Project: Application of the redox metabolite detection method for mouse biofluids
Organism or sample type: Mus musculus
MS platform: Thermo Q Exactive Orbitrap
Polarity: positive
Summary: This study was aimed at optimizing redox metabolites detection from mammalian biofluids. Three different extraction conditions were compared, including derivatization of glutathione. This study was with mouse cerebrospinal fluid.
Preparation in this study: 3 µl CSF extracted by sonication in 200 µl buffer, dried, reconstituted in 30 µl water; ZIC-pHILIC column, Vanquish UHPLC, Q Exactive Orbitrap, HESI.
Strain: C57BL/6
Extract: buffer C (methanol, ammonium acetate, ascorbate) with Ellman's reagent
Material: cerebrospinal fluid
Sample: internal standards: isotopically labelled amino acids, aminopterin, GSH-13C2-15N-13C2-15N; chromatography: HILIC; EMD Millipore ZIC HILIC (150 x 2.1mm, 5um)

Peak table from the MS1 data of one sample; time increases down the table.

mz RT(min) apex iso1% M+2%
480.821 19.11 2.5e4 - -
154.050 19.11 2.4e4 - -
284.920 19.11 2.3e4 - -
122.060 19.11 2.1e4 - -
250.051 19.14 9.5e4 - -
557.246 19.14 7.9e4 - -
586.785 19.14 4.8e4 - -
570.808 19.14 2.9e4 - -
692.748 19.14 2.8e4 - -
175.112 19.14 2.4e4 - -
439.219 19.14 2.4e4 - -
239.128 19.14 2.0e4 - -
164.136 19.14 1.8e4 - -
286.928 19.16 7.8e4 - -
358.879 19.16 4.8e4 - -
652.757 19.16 4.8e4 - -
418.871 19.16 4.8e4 - -
454.842 19.16 3.3e4 - -
590.806 19.16 2.5e4 - -
508.826 19.19 2.0e4 - -
484.843 19.21 4.9e4 - -
584.798 19.21 4.9e4 - -
498.830 19.21 4.4e4 - -
163.112 19.21 2.0e4 - -
128.946 19.24 5.4e4 - -
678.780 19.24 3.9e4 - -
444.850 19.24 3.1e4 - -
676.771 19.24 3.0e4 - -
912.692 19.24 2.8e4 - -
188.129 19.24 2.5e4 - -
561.807 19.24 2.1e4 - -
558.249 19.24 1.8e4 - -
352.899 19.26 4.6e4 - -
167.081 19.26 2.7e4 - -
332.330 19.26 2.3e4 - -
626.788 19.29 4.1e4 - -
220.182 19.29 2.6e4 - -
226.097 19.29 2.6e4 - -
685.201 19.29 1.9e4 - -
131.118 19.29 1.9e4 - -
637.779 19.31 3.0e4 - -
647.779 19.31 2.4e4 - -
180.159 19.31 2.3e4 - -
674.836 19.34 2.2e4 - -
79.021 19.34 2.1e4 - -
251.070 19.34 2.1e4 - -
277.179 19.34 2.1e4 - -
234.148 19.36 2.7e4 - -
620.435 19.36 2.2e4 - -
186.185 19.36 2.2e4 - -
425.287 19.39 1.2e5 23 -
261.130 19.39 4.7e4 - -
173.078 19.39 4.0e4 - -
317.191 19.39 3.1e4 - -
758.218 19.39 2.8e4 - -
643.837 19.41 5.0e4 - -
74.098 19.41 3.6e4 - -
215.164 19.41 2.8e4 - -
115.075 19.41 2.7e4 - -
139.086 19.41 1.9e4 - -
837.727 19.44 6.4e4 - -
215.125 19.44 5.5e4 - -
814.275 19.44 2.8e4 - -
278.268 19.44 2.3e4 - -
84.044 19.44 2.0e4 - -
499.827 19.46 1.2e5 - -
866.755 19.46 7.1e4 - -
762.764 19.46 6.3e4 - -
273.167 19.46 6.3e4 - -
864.783 19.46 5.5e4 - -
183.101 19.46 3.1e4 - -
441.297 19.46 3.1e4 - -
677.311 19.46 2.7e4 - -
719.302 19.46 2.4e4 - -
252.025 19.49 4.3e4 - -
593.831 19.49 3.3e4 - -
297.921 19.49 2.8e4 - -
189.148 19.49 2.2e4 - -
171.099 19.51 9.8e4 - -
625.800 19.51 6.0e4 - -
689.772 19.51 4.8e4 - -
572.821 19.51 2.6e4 - -
142.966 19.51 2.4e4 - -
159.065 19.51 2.0e4 - -
822.792 19.54 1.2e5 - -
319.903 19.54 5.1e4 - -
128.969 19.54 4.8e4 - -
261.120 19.54 4.2e4 - -
98.984 19.54 3.7e4 - -
765.739 19.54 2.4e4 - -
216.066 19.54 2.3e4 - -
678.769 19.56 8.5e4 - -
791.792 19.56 8.1e4 - -
206.943 19.56 4.7e4 - -
274.898 19.56 4.3e4 - -
921.710 19.56 3.6e4 - -
853.791 19.56 3.2e4 - -
615.812 19.56 3.2e4 - -
426.868 19.56 2.6e4 - -
102.974 19.56 2.5e4 - -
487.867 19.56 2.0e4 - -
625.786 19.59 1.3e5 - -
466.841 19.59 9.9e4 - -
519.839 19.59 9.0e4 - -
128.945 19.59 9.0e4 - -
623.828 19.59 9.0e4 - -
886.765 19.59 7.6e4 - -
128.963 19.59 7.3e4 - -
877.746 19.59 6.4e4 - -
731.753 19.59 5.1e4 - -
685.828 19.59 5.0e4 - -
425.867 19.59 5.0e4 - -
727.819 19.59 4.6e4 - -
806.728 19.59 4.3e4 - -
542.320 19.59 4.2e4 - -
950.736 19.59 4.2e4 - -
939.746 19.59 3.0e4 - -
805.758 19.59 2.5e4 - -
857.735 19.59 2.5e4 - -
332.005 19.59 2.0e4 - -
687.800 19.62 1.2e5 - -
581.837 19.62 1.1e5 - -
667.793 19.62 1.1e5 - -
128.993 19.62 1.0e5 - -
729.792 19.62 1.0e5 - -
835.756 19.62 8.9e4 - -
169.949 19.62 7.5e4 - -
234.908 19.62 7.5e4 - -
393.863 19.62 5.4e4 - -
866.723 19.62 5.3e4 - -
274.935 19.62 5.2e4 - -
448.850 19.62 4.5e4 - -
890.707 19.62 3.2e4 - -
859.709 19.62 3.2e4 - -
694.845 19.62 2.9e4 - -
142.086 19.62 2.0e4 - -
594.801 19.64 1.1e5 - -
760.792 19.64 1.1e5 - -
855.765 19.64 8.5e4 - -
870.701 19.64 8.3e4 - -
342.886 19.64 8.2e4 - -
813.774 19.64 8.2e4 - -
848.718 19.64 7.9e4 - -
128.961 19.64 7.1e4 - -
539.846 19.64 6.6e4 - -
800.810 19.64 5.6e4 - -
811.801 19.64 5.3e4 - -
753.745 19.64 4.9e4 - -
769.810 19.64 4.7e4 - -
917.765 19.64 4.6e4 - -
312.907 19.64 3.8e4 - -
943.687 19.64 3.1e4 - -
610.863 19.64 2.8e4 - -
528.854 19.64 2.7e4 - -
941.718 19.64 2.4e4 - -
771.783 19.67 1.0e5 - -
749.801 19.67 1.0e5 - -
833.784 19.67 9.8e4 - -
716.828 19.67 8.5e4 - -
696.819 19.67 8.2e4 - -
484.895 19.67 8.0e4 - -
780.801 19.67 7.6e4 - -
234.930 19.67 6.7e4 - -
795.736 19.67 6.5e4 - -
601.846 19.67 4.9e4 - -
884.791 19.67 4.9e4 - -
170.950 19.67 4.8e4 - -
128.964 19.67 4.6e4 - -
930.728 19.67 4.0e4 - -
868.727 19.67 3.4e4 - -
606.293 19.67 3.1e4 - -
128.971 19.67 3.0e4 - -
280.162 19.67 2.8e4 - -
118.068 19.67 2.6e4 - -
685.202 19.67 2.2e4 - -
635.320 19.67 2.1e4 - -
742.756 19.69 1.3e5 - -
217.104 19.69 8.2e4 - -
166.975 19.69 8.2e4 - -
612.837 19.69 6.7e4 - -
954.683 19.69 6.1e4 - -
519.821 19.69 5.6e4 - -
358.918 19.69 5.3e4 - -
413.859 19.69 5.2e4 - -
526.830 19.69 3.6e4 - -
426.290 19.69 3.1e4 - -
186.956 19.69 2.9e4 - -
316.905 19.69 2.7e4 - -
112.039 19.69 2.4e4 - -
212.935 19.72 1.1e5 - -
844.774 19.72 1.1e5 - -
128.914 19.72 1.0e5 - -
583.810 19.72 1.0e5 - -
656.801 19.72 9.2e4 - -
709.783 19.72 8.5e4 - -
234.905 19.72 8.2e4 - -
815.747 19.72 7.4e4 - -
875.774 19.72 6.4e4 - -
274.894 19.72 5.3e4 - -
572.805 19.72 5.2e4 - -
